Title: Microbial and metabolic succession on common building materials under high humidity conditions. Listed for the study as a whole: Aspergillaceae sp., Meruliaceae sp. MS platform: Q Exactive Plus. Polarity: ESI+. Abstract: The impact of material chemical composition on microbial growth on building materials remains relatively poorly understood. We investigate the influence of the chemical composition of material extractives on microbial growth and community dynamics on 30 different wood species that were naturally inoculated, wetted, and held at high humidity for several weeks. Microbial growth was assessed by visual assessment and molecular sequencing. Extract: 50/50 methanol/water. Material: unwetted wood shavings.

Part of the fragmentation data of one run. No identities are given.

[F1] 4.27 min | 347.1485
         M/Z        Abund
     75.0260          100
     76.0256            5
     81.0334            6
     93.0365            8
    117.0728           14
    125.0598            3
    151.0388           84
    169.0492           10
    230.2120            3
    242.2290            3
    258.0878            6
    260.2401            2
    272.1046           13
    286.2186           45
    287.2219           16
    295.0811           13
    304.2297           22
    305.2327            7

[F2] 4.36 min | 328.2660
         M/Z        Abund
     69.9397            4
     75.0260           91
     79.0634            4
     98.9840          100
    151.0393            9
    165.1404            5
    180.9950           12
    283.0284            5

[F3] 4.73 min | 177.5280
         M/Z        Abund
     55.9345            2
     70.9577            6
     96.9606            6
    107.9504            3
    112.0175            3
    113.9634            8
    117.9346            8
    118.0319            3
    121.0223            3
    128.9505           32
    135.9451            8
    143.8642            2
    148.1399            2
    149.0231          100
    149.9132            3
    150.0265           13
    150.8060            3
    158.9614            3

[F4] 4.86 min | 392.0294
         M/Z        Abund
     71.0856            2
    117.8680            2
    149.0232           61
    150.0267            5
    167.0339            3
    167.0700            3
    176.9640            4
    193.9659           30
    194.9734           37
    208.9897            2
    211.9762           26
    217.9895          100
    218.9936            2
    235.9771           14
    256.3239            2
    266.9924            2
    290.0095            3
    306.1903            2

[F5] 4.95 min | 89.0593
         M/Z        Abund
     56.9651           99
     61.0286          100
     70.0652           55
     72.0443           93
     72.0807           37
     89.0595           29

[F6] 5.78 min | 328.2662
         M/Z        Abund
     75.0260           77
     98.9840          100
    110.0703            6
    117.0728            5
    137.0581            5
    157.0839           37
    245.8608            6
    246.8612            5

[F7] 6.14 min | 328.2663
         M/Z        Abund
     75.0260           78
     98.9840          100
    117.0729           21
    135.9616            5
    151.0385            8
    184.0982            6

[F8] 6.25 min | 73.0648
         M/Z        Abund
     55.0543           42
     73.0647          100

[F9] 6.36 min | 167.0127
         M/Z        Abund
     59.0491            5
     73.0648           13
     79.0541            4
     84.9597          100
     89.0597            2
    105.0332            2
    105.9631           14
    107.0489            4
    107.0856            4
    111.0206            9
    113.9402            2
    121.0282            4
    124.9561            6
    125.9863            5
    142.9671            4
    149.0235            8
    149.0448            6
    149.0598            5

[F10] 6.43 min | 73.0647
         M/Z        Abund
     55.0544           42
     73.0648          100

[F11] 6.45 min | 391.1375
         M/Z        Abund
    133.9955            7
    137.0598           55
    149.0232          100
    150.8070           11
    193.0749            8
    206.7906            8
    222.0244            8
    258.0057           10
    316.9162           10

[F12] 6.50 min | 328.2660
         M/Z        Abund
     75.0260          100
     93.0362            7
     98.9841          100
    157.0830           22
    167.0701            8
    286.2178            9
